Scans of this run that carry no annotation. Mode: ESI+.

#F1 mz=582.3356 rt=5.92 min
(128.053,3) (146.058,100) (147.062,12) (148.066,3) (162.059,3) (174.054,36) (175.054,6) (192.063,55) (193.070,5) (355.256,5)

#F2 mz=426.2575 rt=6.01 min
(79.038,5) (109.095,5) (114.094,5) (149.094,8) (163.143,6) (211.204,10) (229.217,5) (254.245,28) (285.241,100) (286.249,8)

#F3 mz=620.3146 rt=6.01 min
(230.040,100) (231.043,8) (393.967,9) (413.260,19) (455.988,12) (475.999,9) (477.982,16) (540.002,37) (558.019,18) (620.309,37)

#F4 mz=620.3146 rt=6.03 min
(230.040,100) (231.042,12) (393.971,15) (413.268,22) (475.987,12) (477.990,18) (539.999,59) (541.000,12) (558.009,20) (620.315,36)

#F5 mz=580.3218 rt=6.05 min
(107.084,7) (146.059,100) (147.062,13) (162.055,53) (174.054,31) (188.070,7) (190.049,31) (192.061,33) (208.059,40) (355.264,32)

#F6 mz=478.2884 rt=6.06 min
(98.058,6) (109.101,5) (119.087,8) (137.091,4) (149.094,6) (184.071,12) (189.122,8) (201.163,4) (306.277,100) (307.281,14)

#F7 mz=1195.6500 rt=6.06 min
(162.053,7) (208.059,100) (209.064,15) (210.063,3) (337.271,4) (355.258,14) (580.319,8) (581.324,7) (598.332,19) (599.346,5)

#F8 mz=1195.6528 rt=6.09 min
(208.058,100) (210.064,7) (295.228,6) (352.150,6) (494.294,5) (562.306,6) (580.321,15) (598.329,11) (615.368,5) (748.381,5)

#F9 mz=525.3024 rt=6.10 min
(135.119,7) (150.056,16) (184.074,100) (185.077,13) (203.141,10) (227.171,7) (269.162,34) (297.156,16) (321.246,9) (339.272,8)

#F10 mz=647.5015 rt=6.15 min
(123.115,4) (135.115,5) (147.116,5) (173.133,6) (243.208,8) (261.217,25) (279.228,100) (280.232,16) (297.239,23) (298.243,4)

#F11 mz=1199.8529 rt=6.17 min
(410.323,3) (415.278,100) (416.282,25) (417.284,4) (433.289,10) (434.293,3) (786.585,4) (807.567,100) (808.570,52) (809.573,15)

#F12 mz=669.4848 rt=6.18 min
(95.090,4) (109.097,4) (175.147,4) (201.162,4) (271.194,5) (357.275,19) (358.275,4) (496.265,4) (667.438,5) (669.484,100)

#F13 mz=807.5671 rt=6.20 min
(357.275,6) (358.278,5) (415.278,100) (416.281,28) (417.283,5) (433.289,11) (434.292,2)

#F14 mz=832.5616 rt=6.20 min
(216.061,4) (268.262,4) (299.255,83) (300.261,14) (379.218,8) (422.262,24) (423.265,4) (438.355,7) (440.273,100) (441.277,22)

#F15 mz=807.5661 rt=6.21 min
(357.276,9) (358.279,6) (415.278,100) (416.282,26) (417.282,4) (433.288,11) (434.293,3)

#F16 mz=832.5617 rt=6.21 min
(268.264,4) (299.255,61) (300.259,12) (379.222,6) (422.263,28) (423.263,4) (438.357,5) (440.273,100) (441.277,21) (442.276,3)

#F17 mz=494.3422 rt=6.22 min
(85.028,48) (123.043,86) (144.101,17) (184.071,100) (305.247,26) (333.206,14) (333.242,75) (334.242,16) (435.274,19) (494.348,39)

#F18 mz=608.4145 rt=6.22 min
(135.114,6) (180.135,5) (181.120,5) (243.210,7) (339.267,12) (357.275,100) (358.272,23) (449.247,14) (467.265,16) (605.362,7)

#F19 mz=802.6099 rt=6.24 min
(339.265,7) (355.258,10) (357.275,100) (358.278,26) (373.270,9) (375.285,12) (408.305,14) (410.323,13) (413.263,29) (415.277,24)

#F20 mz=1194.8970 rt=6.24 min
(357.275,24) (375.284,15) (408.308,13) (410.323,52) (413.264,56) (415.277,100) (433.289,13) (785.586,33) (786.589,15) (807.567,73)

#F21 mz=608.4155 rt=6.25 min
(177.054,4) (262.182,6) (278.216,4) (321.246,4) (357.277,100) (358.274,25) (447.230,7) (449.251,21) (467.276,7) (605.350,4)

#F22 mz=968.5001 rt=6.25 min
(196.138,6) (313.270,100) (314.272,28) (357.270,7) (537.272,12) (555.283,31) (574.304,11) (575.316,8) (579.354,7) (968.507,51)

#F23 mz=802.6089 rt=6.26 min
(355.259,16) (357.275,100) (358.278,23) (373.273,11) (375.286,9) (408.307,15) (410.321,8) (413.261,47) (414.266,7) (415.277,24)

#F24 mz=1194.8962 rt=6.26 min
(357.276,24) (375.286,14) (408.309,15) (410.324,43) (411.323,14) (413.262,59) (415.278,100) (785.588,32) (786.591,13) (807.570,60)

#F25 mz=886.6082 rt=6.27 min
(184.073,23) (320.241,5) (456.198,5) (476.301,5) (493.247,33) (494.259,19) (494.316,100) (495.321,39) (496.242,5) (496.313,12)

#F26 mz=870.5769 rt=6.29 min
(306.278,4) (337.235,9) (337.271,100) (338.275,22) (339.272,6) (357.276,11) (477.235,4) (478.292,25) (479.298,5) (481.319,4)

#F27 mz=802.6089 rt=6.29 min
(355.260,17) (357.277,61) (358.277,18) (373.272,15) (408.308,20) (409.313,7) (410.320,7) (413.263,100) (414.267,14) (415.275,17)

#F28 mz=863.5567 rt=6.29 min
(299.255,100) (300.254,20) (329.144,9) (357.277,11) (397.306,14) (415.318,9) (453.254,22) (468.371,11) (471.260,10) (473.322,21)

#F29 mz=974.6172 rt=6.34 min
(192.064,100) (193.066,7) (355.262,18) (356.263,9) (564.318,4) (579.367,4) (582.337,8) (604.323,50) (605.322,19) (606.324,4)

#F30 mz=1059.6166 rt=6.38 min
(192.065,8) (216.064,3) (337.271,11) (338.276,4) (460.277,13) (478.288,100) (479.293,23) (480.292,7) (482.321,4) (604.323,4)

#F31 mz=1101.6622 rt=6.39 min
(184.072,39) (192.061,4) (355.268,4) (357.290,4) (478.286,4) (520.335,100) (521.337,18) (522.335,4) (582.326,4) (604.314,3)

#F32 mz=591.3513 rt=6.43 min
(180.102,11) (188.141,64) (222.126,74) (223.131,24) (277.087,18) (303.173,11) (335.209,100) (336.215,22) (363.204,20) (364.209,9)

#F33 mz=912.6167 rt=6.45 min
(104.106,16) (184.070,13) (483.245,18) (502.323,4) (520.334,100) (521.337,23) (522.338,5) (542.315,73) (543.322,20) (544.318,5)

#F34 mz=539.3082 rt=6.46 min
(86.097,3) (104.105,46) (146.980,9) (166.085,10) (337.271,5) (339.266,3) (483.243,100) (484.247,8) (504.340,8) (505.348,4)

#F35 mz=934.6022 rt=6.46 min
(104.104,17) (184.073,16) (483.242,16) (520.334,54) (521.340,13) (522.341,4) (522.376,4) (542.317,100) (543.315,25) (544.323,4)

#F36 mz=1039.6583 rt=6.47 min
(104.106,5) (184.070,4) (502.328,2) (520.334,100) (521.337,27) (522.341,4) (542.318,5) (623.431,3) (1039.662,25)

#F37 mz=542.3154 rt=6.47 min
(86.097,5) (104.106,41) (146.980,31) (166.086,8) (184.072,5) (337.270,19) (483.243,100) (484.246,27) (485.247,5) (542.318,9)

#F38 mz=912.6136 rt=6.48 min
(104.106,15) (184.072,10) (483.245,22) (484.249,5) (520.336,100) (521.337,31) (522.339,4) (542.315,67) (543.318,26) (544.323,4)

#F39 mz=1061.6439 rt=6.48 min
(104.106,11) (184.076,4) (483.241,3) (520.267,4) (520.336,100) (521.341,29) (522.335,6) (542.316,31) (543.322,9) (1061.631,5)

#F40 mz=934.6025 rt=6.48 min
(104.107,14) (184.068,9) (313.270,3) (483.242,15) (504.343,4) (520.331,35) (521.329,12) (542.316,100) (543.316,40) (544.321,8)

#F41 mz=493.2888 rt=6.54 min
(98.983,24) (146.103,4) (149.093,4) (155.009,21) (159.083,5) (182.110,5) (184.073,100) (188.145,7) (222.125,12) (313.272,4)

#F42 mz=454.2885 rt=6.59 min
(95.084,5) (97.098,5) (98.985,12) (155.007,10) (173.022,5) (185.131,7) (282.278,21) (313.229,5) (313.271,100) (314.271,19)

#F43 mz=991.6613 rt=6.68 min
(104.107,8) (184.070,9) (478.326,3) (496.333,100) (497.335,31) (498.335,5) (510.341,2) (518.313,8) (599.429,3) (991.658,17)

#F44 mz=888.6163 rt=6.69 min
(104.106,42) (184.069,14) (459.241,17) (460.252,5) (496.333,100) (497.339,30) (518.251,8) (518.319,86) (519.322,30) (520.335,6)

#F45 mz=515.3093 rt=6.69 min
(86.094,2) (104.105,39) (146.979,7) (313.271,5) (459.243,100) (460.249,5)

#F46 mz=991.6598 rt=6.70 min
(104.107,7) (184.072,8) (478.324,4) (496.333,100) (497.337,31) (498.340,3) (518.316,8) (599.434,3) (991.664,12)

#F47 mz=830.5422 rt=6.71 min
(86.096,4) (104.106,28) (275.196,3) (459.243,38) (460.245,6) (518.316,100) (519.318,27) (519.373,2) (520.324,6)

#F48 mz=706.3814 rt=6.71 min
(104.103,9) (195.006,9) (203.043,8) (263.147,8) (277.213,20) (294.218,7) (357.270,16) (393.251,15) (627.381,8) (706.385,100)

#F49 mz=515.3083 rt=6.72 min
(104.105,59) (146.981,9) (263.231,3) (313.274,6) (339.289,5) (340.288,5) (459.243,100) (460.248,9) (513.283,3) (513.350,5)

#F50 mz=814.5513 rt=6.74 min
(104.105,18) (111.018,3) (261.965,3) (393.256,7) (459.198,4) (459.245,26) (460.249,6) (518.317,100) (519.317,32) (526.746,3)

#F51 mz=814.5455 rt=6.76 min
(104.105,25) (155.008,8) (266.034,7) (295.117,6) (393.255,8) (459.245,47) (460.249,11) (491.262,7) (518.316,100) (519.323,29)

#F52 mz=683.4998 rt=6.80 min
(173.113,8) (177.117,6) (273.834,7) (317.213,8) (320.209,7) (339.285,7) (393.256,16) (410.304,6) (681.440,10) (683.505,100)

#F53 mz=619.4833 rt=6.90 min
(317.205,3) (318.210,4) (319.223,5) (321.237,100) (322.240,20) (323.241,2) (477.986,3) (540.003,9) (558.013,2)

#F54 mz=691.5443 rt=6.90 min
(135.114,18) (163.149,17) (215.168,16) (339.263,13) (357.275,100) (358.284,31) (393.259,15) (394.210,17) (394.254,15) (395.216,21)

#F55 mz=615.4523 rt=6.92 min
(317.205,100) (318.209,24) (319.214,5) (321.237,13)

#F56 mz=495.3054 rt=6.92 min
(95.084,6) (98.983,42) (104.105,18) (155.009,86) (156.011,7) (173.018,13) (184.072,100) (185.076,8) (229.047,6) (313.267,6)

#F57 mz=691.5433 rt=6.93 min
(195.138,16) (245.217,15) (281.244,14) (317.210,20) (339.273,11) (357.279,100) (358.274,19) (390.262,13) (396.224,53) (397.230,26)

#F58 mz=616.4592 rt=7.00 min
(107.087,4) (126.052,3) (241.125,3) (305.211,3) (317.206,100) (318.206,27) (319.219,4) (321.194,4) (321.235,24) (614.375,4)

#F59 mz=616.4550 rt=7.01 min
(202.081,12) (218.153,5) (315.170,5) (316.164,5) (317.206,100) (318.205,47) (319.218,17) (321.238,14) (322.237,8) (477.981,5)

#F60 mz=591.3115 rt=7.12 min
(124.076,4) (180.100,60) (181.103,7) (273.152,2) (299.135,14) (301.150,100) (302.154,22) (303.163,10) (466.228,25) (467.227,6)

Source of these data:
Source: Mus musculus
Instrument: maXis
Preparation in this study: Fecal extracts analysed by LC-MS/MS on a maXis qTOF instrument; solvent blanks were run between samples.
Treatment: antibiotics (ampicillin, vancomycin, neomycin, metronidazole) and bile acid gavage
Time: before antibiotics
Method: maXis qTOF, LC-MS/MS
Material: feces
Study: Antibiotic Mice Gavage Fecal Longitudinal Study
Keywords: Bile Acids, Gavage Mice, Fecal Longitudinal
